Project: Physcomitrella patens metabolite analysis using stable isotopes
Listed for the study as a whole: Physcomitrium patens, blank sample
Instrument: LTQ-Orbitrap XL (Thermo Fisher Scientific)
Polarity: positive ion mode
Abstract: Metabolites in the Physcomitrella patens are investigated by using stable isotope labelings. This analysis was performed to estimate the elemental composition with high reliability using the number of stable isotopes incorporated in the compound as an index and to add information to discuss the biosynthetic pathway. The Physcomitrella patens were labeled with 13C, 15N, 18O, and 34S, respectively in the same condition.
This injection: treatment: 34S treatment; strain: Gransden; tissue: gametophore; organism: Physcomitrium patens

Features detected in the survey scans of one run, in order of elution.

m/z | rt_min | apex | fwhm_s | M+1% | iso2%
489.100 | 5.80 | 3.7e4 | 7 | - | -
527.056 | 5.80 | 3.7e4 | 7 | - | -
298.973 | 5.80 | 3.4e4 | 12 | - | -
393.127 | 5.80 | 3.0e4 | 7 | - | -
148.073 | 5.80 | 3.0e4 | 9 | - | -
331.101 | 5.80 | 2.8e4 | 7 | - | -
445.042 | 5.80 | 2.6e4 | 5 | - | -
429.079 | 5.80 | 2.6e4 | 7 | - | -
280.114 | 5.80 | 2.5e4 | 7 | - | -
391.123 | 5.80 | 2.2e4 | 7 | - | -
167.022 | 5.80 | 2.2e4 | 9 | - | -
232.022 | 5.80 | 1.9e4 | 11 | - | -
247.058 | 5.84 | 6.7e4 | 11 | - | -
147.079 | 5.84 | 3.1e4 | 11 | - | -
396.950 | 5.84 | 3.0e4 | 11 | - | -
502.156 | 5.84 | 2.9e4 | 7 | - | -
391.182 | 5.86 | 1.4e5 | 9 | 20 | -
177.087 | 5.86 | 1.0e5 | 11 | 6 | -
196.095 | 5.86 | 6.1e4 | 9 | 16 | -
351.078 | 5.86 | 5.5e4 | 9 | - | -
296.066 | 5.86 | 3.9e4 | 7 | - | -
380.095 | 5.86 | 3.6e4 | 9 | - | -
394.043 | 5.86 | 2.4e4 | 7 | - | -
291.130 | 5.86 | 2.3e4 | 11 | - | -
149.045 | 5.86 | 2.2e4 | 14 | - | -
253.092 | 5.86 | 2.0e4 | 9 | - | -
253.103 | 5.86 | 1.9e4 | 7 | - | -
497.148 | 5.86 | 1.8e4 | 7 | - | -
229.907 | 5.89 | 5.9e4 | 17 | - | -
172.956 | 5.89 | 5.9e4 | 17 | - | -
369.939 | 5.89 | 4.0e4 | 7 | - | -
239.124 | 5.89 | 3.7e4 | 7 | - | -
271.962 | 5.89 | 3.3e4 | 7 | - | -
131.930 | 5.89 | 2.6e4 | 16 | - | -
158.021 | 5.89 | 2.5e4 | 7 | - | -
174.953 | 5.89 | 2.1e4 | 17 | - | -
231.904 | 5.89 | 2.0e4 | 12 | - | -
288.129 | 5.89 | 1.9e4 | 9 | - | -
348.857 | 5.89 | 1.8e4 | 7 | - | -
270.933 | 5.89 | 1.7e4 | 11 | - | -
282.118 | 5.92 | 1.1e5 | 11 | 10 | -
374.129 | 5.92 | 6.7e4 | 7 | - | -
291.907 | 5.92 | 6.5e4 | 9 | - | -
252.108 | 5.92 | 5.1e4 | 7 | - | -
476.161 | 5.92 | 4.1e4 | 16 | - | -
271.069 | 5.92 | 3.0e4 | 18 | - | -
273.119 | 5.92 | 2.4e4 | 7 | - | -
191.066 | 5.92 | 2.3e4 | 9 | - | -
238.928 | 5.92 | 2.2e4 | 20 | - | -
255.065 | 5.92 | 1.9e4 | 7 | - | -
244.093 | 5.92 | 1.7e4 | 10 | - | -
504.156 | 5.95 | 7.1e4 | 5 | - | -
299.957 | 5.95 | 5.8e4 | 9 | - | -
239.935 | 5.95 | 5.5e4 | 18 | - | -
267.119 | 5.95 | 5.4e4 | 7 | - | -
186.016 | 5.95 | 5.3e4 | 9 | - | -
408.090 | 5.95 | 5.3e4 | 7 | - | -
193.930 | 5.95 | 4.9e4 | 18 | - | -
397.934 | 5.95 | 4.4e4 | 7 | - | -
234.957 | 5.95 | 3.9e4 | 18 | - | -
237.956 | 5.95 | 3.7e4 | 10 | - | -
376.145 | 5.95 | 3.0e4 | 7 | - | -
393.081 | 5.95 | 2.4e4 | 7 | - | -
330.957 | 5.95 | 2.4e4 | 16 | - | -
289.930 | 5.95 | 1.8e4 | 16 | - | -
148.057 | 5.98 | 1.4e5 | 7 | - | -
148.065 | 5.98 | 8.9e4 | 7 | - | -
148.056 | 5.98 | 8.5e4 | 7 | - | -
294.130 | 5.98 | 8.2e4 | 7 | - | -
421.112 | 5.98 | 5.9e4 | 7 | - | -
148.053 | 5.98 | 4.9e4 | 7 | - | -
149.057 | 5.98 | 4.9e4 | 9 | - | -
506.172 | 5.98 | 4.9e4 | 9 | - | -
447.010 | 5.98 | 4.7e4 | 7 | - | -
605.111 | 5.98 | 4.7e4 | 7 | - | -
317.101 | 5.98 | 4.2e4 | 5 | - | -
349.033 | 5.98 | 4.2e4 | 7 | - | -
393.091 | 5.98 | 3.4e4 | 5 | - | -
652.230 | 5.98 | 2.9e4 | 9 | - | -
618.199 | 5.98 | 2.4e4 | 7 | - | -
134.081 | 5.98 | 2.4e4 | 11 | - | -
250.051 | 5.98 | 2.1e4 | 17 | - | -
197.954 | 5.98 | 2.0e4 | 31 | - | -
659.030 | 5.98 | 1.9e4 | 9 | - | -
594.064 | 5.98 | 1.7e4 | 11 | - | -
262.110 | 6.01 | 1.3e5 | 13 | 12 | -
649.199 | 6.01 | 8.5e4 | 7 | - | -
561.053 | 6.01 | 7.5e4 | 9 | - | -
186.956 | 6.01 | 7.3e4 | 22 | - | -
463.076 | 6.01 | 7.2e4 | 9 | - | -
535.156 | 6.01 | 7.0e4 | 7 | - | -
408.173 | 6.01 | 5.9e4 | 11 | - | -
490.177 | 6.01 | 5.2e4 | 11 | 31 | -
654.187 | 6.01 | 4.4e4 | 7 | - | -
158.961 | 6.01 | 4.4e4 | 37 | - | -
507.134 | 6.01 | 4.1e4 | 9 | - | -
360.080 | 6.01 | 3.7e4 | 9 | - | -
247.985 | 6.01 | 3.4e4 | 7 | - | -
221.113 | 6.01 | 3.1e4 | 13 | - | -
507.125 | 6.01 | 2.7e4 | 7 | - | -
262.145 | 6.01 | 2.4e4 | 7 | - | -
496.087 | 6.01 | 2.3e4 | 11 | - | -
188.638 | 6.01 | 2.3e4 | 16 | - | -
462.068 | 6.01 | 2.2e4 | 5 | - | -
328.124 | 6.01 | 2.2e4 | 11 | - | -
188.647 | 6.01 | 2.1e4 | 11 | - | -
262.059 | 6.01 | 2.0e4 | 9 | - | -
251.124 | 6.01 | 2.0e4 | 7 | - | -
262.053 | 6.01 | 1.8e4 | 9 | - | -
206.102 | 6.01 | 1.8e4 | 7 | - | -
578.193 | 6.01 | 1.8e4 | 27 | - | -
509.120 | 6.01 | 1.8e4 | 9 | - | -
197.949 | 6.01 | 1.7e4 | 14 | - | -
882.274 | 6.04 | 1.1e5 | 7 | - | -
675.096 | 6.04 | 1.0e5 | 7 | 17 | -
414.000 | 6.04 | 9.7e4 | 11 | - | -
577.119 | 6.04 | 7.8e4 | 7 | 26 | -
604.220 | 6.04 | 7.0e4 | 9 | - | -
362.028 | 6.04 | 4.9e4 | 7 | - | -
676.205 | 6.04 | 4.4e4 | 9 | - | -
176.103 | 6.04 | 4.0e4 | 7 | - | -
316.023 | 6.04 | 3.9e4 | 7 | - | -
245.077 | 6.04 | 3.7e4 | 9 | - | -
719.154 | 6.04 | 3.5e4 | 7 | - | -
361.020 | 6.04 | 3.5e4 | 7 | - | -
562.162 | 6.04 | 3.3e4 | 7 | - | -
351.999 | 6.04 | 3.2e4 | 11 | - | -
522.133 | 6.04 | 3.0e4 | 9 | - | -
620.215 | 6.04 | 2.8e4 | 11 | - | -
188.635 | 6.04 | 2.8e4 | 11 | - | -
623.163 | 6.04 | 2.6e4 | 7 | - | -
188.620 | 6.04 | 2.6e4 | 16 | - | -
980.251 | 6.04 | 2.4e4 | 6 | - | -
306.085 | 6.04 | 2.4e4 | 9 | - | -
188.643 | 6.04 | 2.4e4 | 12 | - | -
199.071 | 6.04 | 2.4e4 | 7 | - | -
168.049 | 6.04 | 2.3e4 | 8 | - | -
197.952 | 6.04 | 2.3e4 | 13 | - | -
576.111 | 6.04 | 2.3e4 | 7 | - | -
191.954 | 6.04 | 2.1e4 | 16 | - | -
578.243 | 6.04 | 2.0e4 | 17 | - | -
478.353 | 6.04 | 2.0e4 | 9 | - | -
188.609 | 6.04 | 1.9e4 | 11 | - | -
561.155 | 6.04 | 1.9e4 | 9 | - | -
365.167 | 6.04 | 1.8e4 | 7 | - | -
188.605 | 6.04 | 1.8e4 | 11 | - | -
262.089 | 6.07 | 9.0e4 | 8 | - | -
166.053 | 6.07 | 3.9e4 | 9 | - | -
266.980 | 6.07 | 3.8e4 | 8 | - | -
511.977 | 6.07 | 3.5e4 | 11 | - | -
482.071 | 6.07 | 2.9e4 | 8 | - | -
590.204 | 6.07 | 2.8e4 | 8 | - | -
405.010 | 6.07 | 2.6e4 | 9 | - | -
489.115 | 6.07 | 2.6e4 | 9 | - | -
412.992 | 6.07 | 2.5e4 | 9 | - | -
766.273 | 6.07 | 2.2e4 | 14 | - | -
296.134 | 6.10 | 7.5e4 | 10 | - | -
280.995 | 6.10 | 4.1e4 | 13 | - | -
214.082 | 6.10 | 3.9e4 | 8 | - | -
332.967 | 6.10 | 3.9e4 | 11 | - | -
279.988 | 6.10 | 2.9e4 | 13 | - | -
236.184 | 6.10 | 2.4e4 | 27 | - | -
167.055 | 6.10 | 2.2e4 | 8 | - | -
248.088 | 6.10 | 2.0e4 | 11 | - | -
159.025 | 6.10 | 1.9e4 | 15 | - | -
198.097 | 6.14 | 9.6e4 | 10 | - | -
199.975 | 6.14 | 7.6e4 | 8 | - | -
346.134 | 6.14 | 6.3e4 | 10 | - | -
434.187 | 6.14 | 5.6e4 | 8 | - | -
180.087 | 6.14 | 4.2e4 | 8 | - | -
256.103 | 6.14 | 3.6e4 | 8 | - | -
417.160 | 6.14 | 3.5e4 | 8 | - | -
158.949 | 6.14 | 2.8e4 | 8 | - | -
219.027 | 6.14 | 2.1e4 | 6 | - | -
149.045 | 6.14 | 2.1e4 | 25 | - | -
118.086 | 6.17 | 1.4e5 | 8 | - | -
135.040 | 6.17 | 8.5e4 | 10 | - | -
432.135 | 6.17 | 4.1e4 | 18 | - | -
229.986 | 6.17 | 2.7e4 | 17 | - | -
492.078 | 6.17 | 2.1e4 | 6 | - | -
420.161 | 6.17 | 2.1e4 | 10 | - | -
438.158 | 6.21 | 1.5e5 | 10 | 13 | -
152.584 | 6.21 | 1.2e5 | 8 | - | -
293.977 | 6.21 | 5.6e4 | 13 | - | -
411.147 | 6.21 | 5.6e4 | 8 | - | -
204.087 | 6.21 | 5.5e4 | 10 | - | -
353.102 | 6.21 | 3.4e4 | 8 | - | -
437.092 | 6.21 | 3.2e4 | 10 | - | -
614.213 | 6.21 | 3.0e4 | 8 | - | -
411.045 | 6.21 | 2.8e4 | 13 | - | -
593.215 | 6.21 | 2.5e4 | 8 | - | -
310.113 | 6.21 | 2.4e4 | 13 | - | -
323.131 | 6.21 | 2.3e4 | 10 | - | -
535.173 | 6.21 | 2.2e4 | 8 | - | -
280.125 | 6.21 | 2.0e4 | 10 | - | -
410.037 | 6.21 | 1.8e4 | 10 | - | -
292.969 | 6.21 | 1.7e4 | 10 | - | -
857.286 | 6.21 | 1.7e4 | 15 | - | -
591.163 | 6.24 | 1.4e5 | 10 | 18 | -
406.028 | 6.24 | 1.2e5 | 10 | - | -
